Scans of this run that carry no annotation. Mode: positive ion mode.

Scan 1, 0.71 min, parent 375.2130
	[84.0799] 9
	[100.0397] 4
	[125.0248] 5
	[132.1003] 4
	[135.0533] 5
	[149.0644] 19
	[150.0697] 6
	[161.0704] 5
	[163.0896] 8
	[165.0628] 4
	[173.0748] 5
	[185.0929] 5
	[194.1485] 5
	[200.9944] 5
	[206.0310] 5
	[215.9858] 5
	[248.0810] 7
	[249.0245] 5
	[250.0181] 5
	[285.1758] 15
	[286.1856] 5
	[287.1285] 7
	[290.0866] 6
	[305.1323] 6
	[317.0626] 6
	[350.1167] 4
	[360.2280] 5
	[375.2128] 100

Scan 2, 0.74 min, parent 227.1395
	[84.0799] 15
	[84.9580] 17
	[97.9719] 9
	[105.0336] 47
	[108.0449] 10
	[111.9719] 11
	[116.9685] 19
	[117.0916] 9
	[123.0972] 8
	[136.9956] 9
	[149.0397] 11
	[149.0617] 100
	[152.0681] 14
	[152.1358] 12
	[167.0683] 15
	[169.0933] 10
	[177.0519] 18
	[180.1122] 19
	[182.1184] 11
	[187.9905] 9
	[198.0028] 11
	[207.0489] 9
	[208.0992] 11
	[210.1471] 9
	[211.1035] 16
	[211.1456] 19
	[218.1503] 11
	[227.1370] 34

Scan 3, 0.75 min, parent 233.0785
	[78.9768] 6
	[84.0809] 5
	[84.9583] 12
	[87.9523] 6
	[100.9939] 7
	[112.0714] 7
	[125.9870] 5
	[128.0741] 6
	[130.1247] 5
	[141.0184] 5
	[142.9997] 5
	[143.9979] 16
	[144.9563] 7
	[150.1293] 6
	[159.0018] 6
	[163.0235] 6
	[176.0971] 7
	[179.1053] 7
	[181.0367] 10
	[187.9734] 6
	[191.0224] 10
	[204.0801] 6
	[207.0194] 18
	[207.0512] 6
	[208.9757] 11
	[209.0004] 6
	[214.1434] 6
	[233.0771] 100

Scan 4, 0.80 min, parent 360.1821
	[90.0447] 9
	[102.0548] 5
	[105.0323] 54
	[106.0364] 14
	[133.0367] 6
	[137.0684] 5
	[146.0418] 5
	[163.0379] 6
	[163.0758] 100
	[164.0801] 11
	[165.0675] 5
	[165.0843] 5
	[174.0085] 5
	[184.1651] 11
	[185.0863] 5
	[200.1524] 8
	[212.1240] 7
	[219.0159] 8
	[224.1477] 6
	[230.1379] 7
	[233.1405] 6
	[251.0619] 6
	[269.0257] 6
	[277.2001] 7
	[285.1541] 10
	[297.2055] 5
	[341.1848] 7
	[342.1020] 5

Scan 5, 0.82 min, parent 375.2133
	[98.0582] 3
	[111.0845] 3
	[123.0574] 4
	[132.0673] 2
	[137.0712] 6
	[147.0589] 2
	[149.0616] 5
	[150.0581] 3
	[163.0889] 6
	[173.0119] 3
	[173.0706] 4
	[179.0775] 4
	[187.0998] 4
	[194.8339] 3
	[197.0935] 6
	[209.0931] 6
	[214.0924] 3
	[215.0993] 3
	[216.1269] 3
	[221.1584] 3
	[224.0473] 3
	[229.1203] 2
	[269.1135] 6
	[285.1824] 13
	[286.1797] 4
	[305.1348] 7
	[357.2097] 3
	[375.2116] 100

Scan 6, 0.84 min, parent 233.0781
	[84.9586] 51
	[100.0465] 7
	[102.9687] 14
	[105.0312] 19
	[122.0935] 7
	[125.9870] 14
	[128.9827] 7
	[134.9793] 9
	[135.9423] 7
	[136.9539] 7
	[137.1047] 8
	[143.9957] 10
	[144.9566] 17
	[156.0331] 8
	[159.0394] 12
	[160.9931] 12
	[162.0122] 10
	[163.0296] 8
	[172.0579] 7
	[174.0695] 9
	[177.0415] 14
	[179.0679] 7
	[193.0031] 7
	[197.0357] 11
	[207.0210] 23
	[217.1441] 11
	[225.0339] 10
	[233.0784] 100

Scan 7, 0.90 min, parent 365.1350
	[85.9050] 11
	[98.9735] 6
	[120.0839] 8
	[131.0607] 9
	[149.0288] 8
	[154.0873] 10
	[161.8686] 6
	[171.1030] 7
	[176.0161] 7
	[176.0529] 11
	[180.0867] 7
	[182.0532] 6
	[184.1687] 23
	[191.1069] 6
	[196.0592] 6
	[198.0418] 10
	[238.9936] 7
	[258.8787] 8
	[259.1334] 8
	[267.9927] 11
	[281.1336] 8
	[281.3486] 10
	[286.0709] 6
	[287.0443] 6
	[328.1609] 11
	[333.1953] 8
	[347.1884] 6
	[365.1382] 100

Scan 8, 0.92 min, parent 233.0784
	[84.9587] 38
	[87.0785] 12
	[92.9495] 10
	[97.0825] 8
	[100.9686] 16
	[100.9900] 8
	[105.0319] 19
	[118.9751] 8
	[125.9840] 22
	[128.9874] 12
	[135.8709] 9
	[137.1342] 10
	[141.0218] 8
	[143.9946] 11
	[146.9905] 11
	[158.9308] 9
	[162.0061] 18
	[162.9691] 10
	[162.9940] 9
	[164.0308] 9
	[168.9184] 9
	[176.0905] 9
	[183.0152] 9
	[189.0158] 10
	[189.1358] 9
	[199.1440] 14
	[211.0141] 9
	[233.0802] 100

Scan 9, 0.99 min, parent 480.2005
	[110.0582] 3
	[116.9641] 2
	[118.0674] 3
	[120.0542] 3
	[120.0802] 100
	[121.0844] 12
	[134.0943] 3
	[145.0547] 3
	[146.0814] 3
	[149.0573] 6
	[166.0855] 88
	[167.0887] 16
	[168.0920] 3
	[185.1623] 3
	[215.0530] 4
	[219.1457] 2
	[244.0616] 3
	[274.1267] 3
	[295.0655] 3
	[306.9530] 2
	[308.0305] 4
	[313.1775] 3
	[317.1757] 3
	[369.8997] 3
	[379.0079] 4
	[387.2291] 4
	[422.0375] 3
	[460.2228] 3

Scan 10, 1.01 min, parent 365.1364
	[84.0799] 8
	[113.0676] 7
	[118.0885] 9
	[125.1302] 9
	[131.0492] 6
	[132.1028] 7
	[142.0869] 14
	[148.0437] 7
	[155.0027] 7
	[158.9783] 7
	[160.9933] 7
	[175.0235] 8
	[181.0385] 8
	[184.1717] 7
	[201.0796] 9
	[203.1433] 7
	[214.9671] 6
	[244.1358] 6
	[248.9568] 7
	[278.0215] 7
	[301.1594] 7
	[321.1698] 9
	[321.2078] 7
	[337.2071] 7
	[339.2252] 9
	[344.8541] 6
	[347.2018] 16
	[365.1351] 100

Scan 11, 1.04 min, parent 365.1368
	[98.0981] 6
	[112.0295] 11
	[132.0631] 6
	[164.1063] 8
	[165.9935] 10
	[167.0131] 8
	[174.0435] 7
	[175.0001] 7
	[180.8471] 7
	[184.1667] 9
	[186.0520] 7
	[200.0301] 7
	[216.1212] 15
	[229.1572] 7
	[230.1343] 6
	[233.0824] 6
	[243.1044] 6
	[268.9232] 7
	[285.9592] 7
	[297.2150] 7
	[322.1496] 7
	[322.2401] 6
	[323.2546] 6
	[330.0120] 7
	[345.2337] 6
	[348.1680] 6
	[363.2662] 8
	[365.1374] 100

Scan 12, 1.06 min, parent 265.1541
	[84.0318] 2
	[99.0406] 2
	[100.0749] 8
	[103.0556] 4
	[107.0500] 3
	[112.0218] 2
	[118.0846] 2
	[120.0798] 100
	[121.0823] 6
	[122.0695] 2
	[129.0579] 2
	[142.9717] 2
	[144.0999] 4
	[160.1023] 2
	[160.9887] 2
	[162.9413] 3
	[166.0867] 55
	[167.0863] 2
	[167.1101] 2
	[173.0084] 2
	[174.9910] 2
	[200.1265] 7
	[201.1356] 3
	[202.9678] 3
	[219.0734] 2
	[228.1180] 5
	[244.9973] 3
	[246.1364] 16

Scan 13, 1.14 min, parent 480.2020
	[103.0518] 11
	[118.0592] 4
	[118.0818] 3
	[119.9769] 3
	[120.0805] 100
	[121.0823] 12
	[131.0458] 5
	[134.0892] 4
	[137.0490] 3
	[149.0601] 4
	[150.9068] 3
	[158.8860] 3
	[164.0878] 3
	[166.0351] 5
	[166.0854] 51
	[167.0904] 3
	[179.0013] 3
	[184.0208] 4
	[203.9635] 4
	[211.1429] 4
	[245.0722] 3
	[295.1888] 3
	[304.9619] 3
	[313.1430] 3
	[355.9411] 3
	[378.0570] 5
	[401.0942] 4
	[478.2259] 3

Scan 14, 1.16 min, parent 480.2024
	[107.0499] 4
	[120.0798] 76
	[121.0866] 14
	[131.0493] 3
	[138.0246] 4
	[149.0600] 8
	[150.0638] 7
	[160.9801] 4
	[166.0867] 100
	[167.0875] 4
	[201.1552] 3
	[202.0400] 3
	[216.9150] 4
	[237.0450] 5
	[241.1167] 4
	[326.8802] 3
	[331.9495] 4
	[332.0588] 4
	[343.1878] 4
	[353.1246] 3
	[354.0844] 3
	[369.1581] 4
	[377.9564] 3
	[383.1500] 3
	[393.2627] 3
	[394.9644] 3
	[405.0236] 4
	[478.2719] 4

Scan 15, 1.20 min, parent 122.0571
	[79.0542] 14
	[91.0285] 9
	[102.9619] 5
	[105.0352] 4
	[107.0349] 4
	[122.0572] 100

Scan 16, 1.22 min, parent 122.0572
	[84.9597] 11
	[93.0409] 7
	[104.0537] 3
	[120.0766] 5
	[122.0583] 100

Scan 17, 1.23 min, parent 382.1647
	[84.9592] 16
	[100.0659] 6
	[115.9376] 6
	[121.0990] 6
	[124.9877] 5
	[136.0777] 6
	[138.0234] 15
	[156.0356] 22
	[174.0425] 12
	[175.0464] 5
	[184.0275] 72
	[185.0296] 5
	[192.0625] 6
	[195.0508] 5
	[202.0381] 100
	[203.0365] 7
	[205.0450] 8
	[220.0481] 87
	[221.0551] 5
	[254.0815] 7
	[266.0191] 6
	[282.0843] 7
	[283.0960] 84
	[284.1003] 11
	[295.8391] 6
	[301.1057] 19
	[331.2148] 7
	[355.1904] 7

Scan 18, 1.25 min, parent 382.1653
	[84.9579] 29
	[88.9807] 8
	[138.0239] 16
	[156.0303] 20
	[169.9882] 8
	[174.0438] 16
	[175.0473] 13
	[184.0280] 52
	[185.0273] 8
	[202.0383] 100
	[203.0371] 7
	[220.0495] 32
	[225.0481] 7
	[237.0775] 7
	[281.1390] 10
	[281.9386] 7
	[282.2997] 7
	[283.0939] 63
	[284.1036] 14
	[285.0852] 8
	[301.0536] 10
	[301.1066] 29
	[308.1369] 7
	[313.0977] 10
	[319.1730] 9
	[338.9373] 7
	[340.0359] 8
	[340.1866] 7

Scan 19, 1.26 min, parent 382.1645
	[84.9601] 10
	[86.0998] 8
	[88.0359] 10
	[128.9474] 7
	[138.0208] 31
	[142.1252] 7
	[154.9322] 7
	[156.0319] 27
	[161.1069] 10
	[165.0157] 8
	[174.0430] 35
	[177.0915] 7
	[179.0048] 8
	[184.0262] 63
	[185.9832] 6
	[202.0375] 96
	[204.0414] 8
	[220.0483] 55
	[232.8474] 6
	[235.9991] 9
	[246.0922] 9
	[283.0949] 100
	[284.1012] 13
	[285.0969] 7
	[301.1117] 36
	[302.1105] 6
	[323.1945] 7
	[364.1927] 8

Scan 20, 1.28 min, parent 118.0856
	[83.0515] 15
	[103.0158] 6
	[118.0875] 100

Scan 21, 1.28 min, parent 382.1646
	[84.9581] 25
	[88.9508] 6
	[102.9686] 6
	[110.9900] 6
	[129.9230] 6
	[138.0231] 18
	[156.0384] 14
	[173.9983] 7
	[174.0408] 6
	[184.0289] 71
	[192.0523] 8
	[202.0374] 55
	[218.0788] 6
	[220.0500] 39
	[249.0442] 7
	[274.0938] 10
	[283.0959] 100
	[285.0675] 5
	[285.1020] 7
	[295.1924] 6
	[301.0035] 6
	[301.1022] 20
	[304.1375] 7
	[325.1441] 10
	[327.1076] 5
	[331.2199] 10
	[367.8929] 6
	[380.2049] 12

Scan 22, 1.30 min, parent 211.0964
	[77.0360] 7
	[84.0825] 11
	[84.9570] 19
	[95.0513] 13
	[100.0703] 10
	[105.0339] 100
	[105.0682] 7
	[105.9340] 7
	[125.9851] 9
	[129.0675] 13
	[133.9867] 10
	[138.1126] 13
	[143.9955] 10
	[147.0605] 4
	[149.0596] 97
	[149.1794] 5
	[150.0123] 11
	[150.0871] 5
	[157.0466] 12
	[167.0738] 6
	[170.9136] 8
	[178.9193] 10
	[179.0806] 10
	[182.0494] 14
	[183.0758] 21
	[183.1450] 10
	[196.1637] 6
	[197.1334] 10

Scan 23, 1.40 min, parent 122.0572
	[79.0525] 11
	[105.0696] 48
	[122.0561] 100

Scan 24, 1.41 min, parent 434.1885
	[88.1146] 11
	[99.1169] 9
	[122.0982] 8
	[127.0845] 30
	[129.1029] 9
	[131.9934] 11
	[140.0874] 10
	[149.0612] 17
	[150.0013] 9
	[153.1026] 8
	[156.0628] 9
	[166.1075] 8
	[200.9512] 10
	[213.8971] 8
	[240.1669] 11
	[289.0555] 12
	[290.1848] 10
	[309.2228] 8
	[337.1029] 60
	[338.1081] 9
	[348.1649] 9
	[365.1422] 14
	[388.1900] 9
	[392.1856] 15
	[392.9398] 8
	[404.1873] 9
	[419.2053] 16
	[434.1879] 100

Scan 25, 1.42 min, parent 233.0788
	[84.9582] 23
	[100.9909] 8
	[106.9931] 7
	[115.9628] 11
	[118.9639] 16
	[125.9904] 14
	[126.9492] 15
	[132.0968] 17
	[143.9956] 8
	[144.9536] 10
	[145.0164] 15
	[149.9454] 12
	[154.0889] 14
	[162.0735] 10
	[162.9674] 11
	[163.0237] 17
	[176.9835] 13
	[186.0347] 9
	[189.0289] 12
	[196.0944] 12
	[201.1637] 14
	[203.9915] 9
	[207.0513] 12
	[210.1248] 11
	[213.0214] 13
	[215.1046] 6
	[233.0798] 100

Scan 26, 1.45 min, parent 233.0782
	[84.9601] 37
	[86.0934] 7
	[98.9842] 6
	[102.9703] 6
	[105.0338] 7
	[125.9872] 16
	[126.9701] 6
	[132.1006] 19
	[133.0620] 6
	[137.0500] 6
	[143.9967] 11
	[144.9373] 6
	[144.9583] 7
	[145.0160] 7
	[146.1140] 5
	[146.9372] 5
	[162.9694] 22
	[172.0946] 6
	[173.9872] 7
	[174.9904] 5
	[189.1468] 6
	[193.0014] 9
	[194.0517] 9
	[197.0145] 6
	[209.0337] 7
	[215.1332] 6
	[231.1741] 7
	[233.0793] 100

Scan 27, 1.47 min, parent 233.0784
	[84.0792] 13
	[84.9595] 82
	[86.0967] 12
	[102.9681] 13
	[103.0518] 11
	[105.0314] 11
	[111.0779] 11
	[112.9904] 12
	[113.9606] 9
	[122.9131] 9
	[125.9865] 47
	[133.1068] 15
	[160.9906] 16
	[161.0135] 21
	[162.0049] 9
	[164.9850] 12
	[165.0205] 13
	[167.9152] 9
	[169.0200] 12
	[181.0332] 34
	[183.0090] 8
	[190.1043] 15
	[192.9762] 10
	[196.0943] 14
	[197.0067] 16
	[215.0287] 16
	[215.1609] 12
	[233.0773] 100

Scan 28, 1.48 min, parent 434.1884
	[77.0360] 5
	[112.1105] 5
	[127.0875] 6
	[149.0609] 5
	[159.0573] 4
	[167.0840] 4
	[168.1299] 5
	[169.0980] 16
	[179.1198] 3
	[180.1504] 4
	[206.9287] 4
	[208.1549] 4
	[218.0963] 5
	[222.1613] 5
	[225.1726] 4
	[240.1607] 5
	[245.0800] 5
	[260.7227] 4
	[262.0578] 5
	[314.9211] 4
	[328.1865] 4
	[337.1063] 19
	[338.1064] 5
	[346.1024] 4
	[374.1777] 4
	[375.1461] 5
	[416.1775] 5
	[434.1880] 100

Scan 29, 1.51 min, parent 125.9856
	[81.0329] 8
	[84.0340] 10
	[84.9594] 100
	[85.9599] 8
	[86.9545] 13
	[88.0225] 6
	[89.9398] 14
	[102.9699] 10
	[108.0451] 6
	[108.9810] 8
	[109.0247] 6

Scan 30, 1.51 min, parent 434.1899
	[84.0813] 8
	[105.0677] 5
	[106.0417] 8
	[116.0137] 4
	[127.0875] 11
	[139.1171] 4
	[149.0593] 13
	[151.0847] 9
	[152.0991] 4
	[159.0600] 7
	[169.0990] 12
	[173.0722] 5
	[179.0029] 5
	[182.9739] 5
	[203.0965] 5
	[213.1222] 4
	[236.1324] 5
	[247.0903] 5
	[272.1486] 5
	[306.9922] 5
	[319.7178] 5
	[337.1046] 33
	[392.1857] 5
	[400.2267] 5
	[416.1740] 6
	[417.1579] 5
	[432.2361] 5
	[434.1913] 100

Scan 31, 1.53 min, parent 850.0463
	[154.9326] 7
	[173.9891] 8
	[175.9903] 5
	[206.9680] 5
	[207.9317] 5
	[220.9689] 5
	[227.9246] 6
	[246.9163] 5
	[262.0117] 6
	[287.9435] 5
	[309.0754] 5
	[317.9426] 5
	[362.9316] 5
	[366.0208] 5
	[422.0603] 6
	[435.0002] 6
	[478.8970] 6
	[480.9149] 5
	[561.1748] 5
	[590.4135] 5
	[635.5574] 5
	[655.9887] 12
	[675.9674] 5
	[808.0021] 100
	[809.0025] 14
	[809.0396] 16
	[810.0045] 9
	[850.0436] 7

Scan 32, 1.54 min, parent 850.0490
	[167.9414] 4
	[227.9257] 6
	[236.9562] 9
	[237.1593] 3
	[245.9360] 8
	[247.9335] 6
	[249.8952] 5
	[261.9633] 4
	[289.0075] 4
	[299.9202] 4
	[307.9730] 5
	[308.9934] 6
	[322.9157] 5
	[376.3981] 4
	[409.9403] 4
	[454.9570] 4
	[542.5341] 4
	[583.9513] 5
	[633.4809] 4
	[650.0873] 4
	[655.9604] 6
	[662.0938] 8
	[668.6851] 5
	[675.2350] 4
	[675.9875] 18
	[676.9905] 4
	[807.9988] 100
	[809.0006] 28

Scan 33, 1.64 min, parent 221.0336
	[84.9584] 68
	[100.0422] 10
	[100.9862] 8
	[105.0311] 17
	[114.0940] 9
	[118.9381] 13
	[122.0590] 39
	[124.0534] 11
	[129.0215] 11
	[136.9554] 11
	[143.0004] 12
	[146.0798] 15
	[147.0274] 21
	[154.9704] 10
	[158.0620] 10
	[161.0129] 9
	[174.1312] 15
	[175.0334] 11
	[175.0900] 8
	[193.0416] 23
	[202.0378] 8
	[202.1515] 15
	[203.0252] 22
	[203.1114] 8
	[205.0359] 9
	[211.0473] 18
	[218.8717] 13
	[221.0365] 100

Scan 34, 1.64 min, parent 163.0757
	[77.0334] 11
	[84.9594] 91
	[97.9907] 7
	[99.0137] 10
	[102.9716] 9
	[104.9077] 7
	[105.0016] 7
	[105.0331] 45
	[106.0377] 9
	[106.9865] 12
	[116.9622] 18
	[117.0563] 9
	[118.9408] 12
	[134.9909] 11
	[136.9545] 17
	[163.0779] 100

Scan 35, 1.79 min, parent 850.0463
	[127.9918] 6
	[153.9937] 7
	[161.9770] 5
	[185.9499] 4
	[220.9420] 4
	[236.9599] 7
	[243.0440] 6
	[243.9409] 11
	[245.9339] 13
	[246.9401] 6
	[247.9240] 7
	[256.8706] 4
	[299.9288] 9
	[317.0610] 5
	[322.9827] 4
	[337.9395] 6
	[341.0645] 4
	[414.9768] 5
	[431.9442] 5
	[448.1205] 4
	[486.0165] 6
	[563.9804] 9
	[617.5182] 5
	[658.9942] 5
	[675.9715] 14
	[808.0064] 100
	[809.0061] 30
	[850.0504] 12

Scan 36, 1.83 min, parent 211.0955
	[81.0706] 4
	[84.9592] 17
	[87.0439] 11
	[99.0081] 4
	[105.0012] 5
	[105.0322] 79
	[105.0594] 5
	[106.0353] 10
	[116.9654] 4
	[126.9969] 11
	[127.0548] 5
	[142.9835] 6
	[143.9925] 7
	[146.0658] 5
	[149.0592] 100
	[149.8893] 9
	[150.0622] 10
	[151.1030] 5
	[152.0745] 7
	[167.0772] 9
	[167.1070] 5
	[169.0949] 4
	[170.9628] 5
	[172.9755] 6
	[174.9712] 5
	[175.0643] 4
	[183.1195] 7
	[193.1226] 5

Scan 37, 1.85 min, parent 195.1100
	[81.0585] 8
	[84.9590] 6
	[88.9519] 13
	[92.9483] 10
	[108.9855] 13
	[119.0000] 13
	[125.9973] 7
	[126.9950] 5
	[133.0849] 4
	[135.0395] 9
	[143.0577] 10
	[148.9787] 14
	[158.9766] 9
	[166.1079] 10
	[176.0867] 11
	[177.1301] 10
	[195.1114] 100

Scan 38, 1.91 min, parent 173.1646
	[84.9585] 100
	[86.0961] 6
	[89.1054] 8
	[102.9721] 15
	[113.1051] 7
	[114.0926] 23
	[125.9753] 5
	[125.9887] 8
	[128.9805] 9
	[131.0578] 7
	[131.1185] 5
	[132.1219] 5
	[143.9821] 7
	[143.9979] 7
	[147.0026] 8
	[149.9416] 9
	[155.1037] 12
	[156.1341] 23
	[156.1571] 6
	[158.9738] 6
	[162.9645] 8
	[165.0076] 4
	[173.1610] 28

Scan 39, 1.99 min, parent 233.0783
	[83.0796] 6
	[84.0765] 6
	[84.9557] 12
	[97.1015] 6
	[99.0805] 7
	[100.0761] 6
	[100.9298] 6
	[100.9700] 7
	[102.9700] 6
	[125.9860] 22
	[143.9985] 7
	[147.1141] 5
	[156.9956] 6
	[159.9686] 6
	[162.0095] 15
	[162.0893] 7
	[162.9708] 7
	[163.0289] 6
	[174.9912] 7
	[180.9891] 6
	[181.0350] 12
	[196.9273] 7
	[197.0939] 5
	[207.0344] 7
	[209.0642] 6
	[214.1286] 6
	[216.0874] 7
	[233.0798] 100

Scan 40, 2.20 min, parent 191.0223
	[84.9593] 100
	[88.9540] 8
	[98.0985] 7
	[100.9884] 11
	[102.9498] 13
	[102.9703] 17
	[120.9815] 11
	[125.9833] 21
	[127.0088] 7
	[128.0672] 8
	[145.0235] 9
	[147.1190] 16
	[149.9415] 7
	[155.0034] 8
	[161.9600] 5
	[162.0598] 13
	[163.0029] 11
	[163.0286] 31
	[173.0914] 9
	[174.9951] 18

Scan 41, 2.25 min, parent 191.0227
	[80.0485] 8
	[84.9594] 100
	[102.9675] 9
	[105.0326] 8
	[116.0047] 12
	[119.0876] 9
	[125.0990] 8
	[125.9899] 8
	[131.9512] 7
	[133.0152] 6
	[135.0725] 8
	[143.9967] 14
	[144.8551] 6
	[144.9982] 10
	[145.0175] 19
	[145.1138] 6
	[145.8817] 5
	[155.0684] 7
	[160.9550] 8
	[162.0068] 7
	[163.0300] 24
	[164.9077] 8
	[167.0189] 11
	[174.9895] 11
	[179.0250] 7
	[179.1690] 5
	[180.9822] 14

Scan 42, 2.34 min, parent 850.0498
	[175.0417] 4
	[175.9875] 4
	[183.9566] 6
	[227.9262] 12
	[230.9312] 5
	[233.0789] 6
	[238.9594] 4
	[239.0906] 5
	[245.9405] 14
	[248.9169] 7
	[249.9038] 5
	[359.9456] 4
	[391.9349] 4
	[395.0407] 4
	[427.0796] 4
	[451.9527] 4
	[527.9587] 5
	[543.9854] 5
	[547.6407] 6
	[575.3809] 5
	[633.4419] 4
	[675.9852] 12
	[677.0024] 6
	[744.9977] 4
	[746.0996] 4
	[807.9990] 100
	[809.0059] 21
	[850.0391] 12

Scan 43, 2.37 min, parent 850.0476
	[134.9930] 5
	[182.9687] 8
	[216.9542] 5
	[225.9347] 6
	[227.9302] 6
	[233.0821] 5
	[233.9066] 5
	[236.9550] 5
	[240.9766] 5
	[243.9402] 14
	[245.9342] 10
	[246.9186] 5
	[266.9265] 7
	[288.9294] 5
	[288.9575] 5
	[297.9330] 6
	[299.9214] 6
	[319.9338] 7
	[320.9307] 5
	[321.8450] 5
	[451.9476] 5
	[480.9152] 5
	[543.9606] 13
	[568.6862] 5
	[608.9537] 6
	[807.9978] 100
	[809.0043] 9
	[850.0387] 9

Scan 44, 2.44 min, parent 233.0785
	[84.9605] 11
	[86.0818] 8
	[90.9493] 12
	[97.0634] 11
	[100.9688] 14
	[105.0321] 19
	[112.0780] 14
	[115.0358] 10
	[121.0626] 10
	[143.9972] 24
	[144.9927] 11
	[147.0924] 12
	[163.0253] 10
	[170.0362] 11
	[172.0740] 8
	[174.0739] 9
	[181.0342] 11
	[184.0954] 9
	[186.8931] 9
	[188.0952] 9
	[191.0238] 9
	[196.9874] 8
	[199.0351] 12
	[201.0083] 10
	[209.0411] 11
	[217.0928] 18
	[231.1682] 9
	[233.0817] 100

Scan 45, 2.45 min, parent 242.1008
	[84.0789] 9
	[86.0947] 25
	[97.9889] 10
	[107.0842] 10
	[116.0758] 17
	[133.1032] 11
	[139.0840] 11
	[140.0158] 9
	[140.1034] 13
	[141.9573] 9
	[147.0900] 10
	[177.1096] 9
	[179.0036] 9
	[197.0163] 9
	[197.0958] 11
	[199.0650] 9
	[199.1410] 11
	[202.0157] 13
	[206.0699] 11
	[212.1203] 10
	[216.0533] 10
	[223.1073] 15
	[224.1671] 12
	[226.1384] 19
	[230.1289] 9
	[234.0413] 10
	[238.0469] 11
	[242.1019] 100

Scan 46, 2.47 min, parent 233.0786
	[84.0813] 16
	[86.0313] 9
	[87.0953] 8
	[90.9528] 10
	[95.0614] 8
	[97.9667] 8
	[100.0746] 12
	[105.0330] 11
	[112.0749] 9
	[114.0888] 12
	[125.9865] 14
	[126.9846] 9
	[130.9756] 8
	[133.9555] 10
	[143.9966] 13
	[155.1084] 8
	[157.0840] 9
	[160.9906] 13
	[163.0255] 14
	[177.9589] 8
	[185.0120] 8
	[194.9439] 8
	[197.1243] 10
	[202.1478] 10
	[214.1126] 10
	[214.9954] 8
	[218.0764] 14
	[233.0798] 100

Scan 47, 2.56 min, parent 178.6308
	[82.0589] 37
	[86.0992] 37
	[91.0519] 50
	[96.0201] 50
	[97.0654] 92
	[98.0196] 37
	[100.0750] 40
	[106.9603] 48
	[111.9615] 39
	[119.0534] 70
	[120.0595] 50
	[126.0933] 37
	[131.0930] 34
	[132.0847] 34
	[133.0808] 43
	[134.9393] 34
	[135.0527] 36
	[138.1251] 36
	[141.0947] 85
	[142.0923] 36
	[143.1191] 38
	[147.1244] 100
	[148.1077] 50
	[149.0217] 41
	[159.0296] 41
	[161.1208] 41
	[162.1164] 53

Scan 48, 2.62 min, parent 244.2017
	[81.0691] 9
	[84.0813] 9
	[85.0652] 13
	[86.0954] 99
	[87.0973] 12
	[89.1072] 55
	[98.0970] 6
	[100.0375] 11
	[102.0903] 50
	[123.1157] 23
	[124.1155] 6
	[128.1076] 75
	[131.1188] 14
	[140.1077] 6
	[145.0161] 7
	[153.1051] 8
	[156.1027] 12
	[165.1406] 13
	[181.0529] 7
	[185.1274] 9
	[199.0615] 6
	[217.0790] 18
	[225.1633] 6
	[226.1881] 13
	[227.1376] 42
	[227.1769] 8
	[228.1426] 9
	[244.2034] 100

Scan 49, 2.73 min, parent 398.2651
	[86.0949] 3
	[114.0897] 12
	[120.0794] 2
	[133.0735] 2
	[137.0598] 2
	[151.0861] 2
	[177.1412] 2
	[180.1017] 2
	[221.1663] 4
	[222.1630] 2
	[225.1637] 2
	[237.1592] 2
	[249.1596] 17
	[250.1657] 2
	[258.0838] 2
	[267.1711] 16
	[268.1762] 2
	[285.1768] 2
	[338.2471] 3
	[362.2470] 3
	[380.2558] 41
	[381.2564] 7
	[382.2665] 2
	[383.2131] 3
	[396.2039] 2
	[396.2485] 2
	[396.2923] 2
	[398.2659] 100

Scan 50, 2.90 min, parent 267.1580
	[84.0797] 19
	[86.0967] 27
	[95.0497] 19
	[121.0750] 18
	[131.0864] 17
	[137.0697] 12
	[143.0877] 14
	[145.0770] 15
	[145.1028] 12
	[147.1157] 18
	[161.0648] 14
	[161.1192] 14
	[163.1084] 15
	[173.0628] 13
	[177.0424] 15
	[191.1021] 15
	[193.1293] 14
	[213.1231] 11
	[217.0748] 12
	[222.1396] 13
	[227.1639] 20
	[248.1234] 18
	[248.1683] 20
	[249.0770] 11
	[249.1118] 25
	[249.1528] 34
	[265.1908] 23
	[267.1579] 100

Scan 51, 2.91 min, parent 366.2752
	[86.0934] 6
	[114.0918] 9
	[128.1042] 3
	[137.0566] 6
	[138.0591] 5
	[148.0489] 18
	[162.0689] 5
	[165.1275] 4
	[180.1010] 4
	[184.0935] 3
	[191.1109] 3
	[214.1233] 5
	[218.1301] 31
	[219.1533] 4
	[221.1657] 11
	[235.1802] 7
	[236.1381] 56
	[239.1757] 6
	[253.1881] 6
	[295.2376] 4
	[322.2348] 4
	[346.2415] 4
	[348.2582] 8
	[351.2203] 5
	[364.1857] 5
	[364.2162] 5
	[364.2599] 12
	[366.2763] 100

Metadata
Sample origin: Homo sapiens
Instrument: maXis
Study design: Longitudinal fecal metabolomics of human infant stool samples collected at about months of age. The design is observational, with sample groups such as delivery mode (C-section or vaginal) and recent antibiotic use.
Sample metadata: clinical group: vaginal birth; extract: 90% EtOH; material: stool; treatment: antibiotic use within <6 months
Project: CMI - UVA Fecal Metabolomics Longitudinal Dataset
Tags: CMI, GNPS, Fecal, Metabolomics
MassIVE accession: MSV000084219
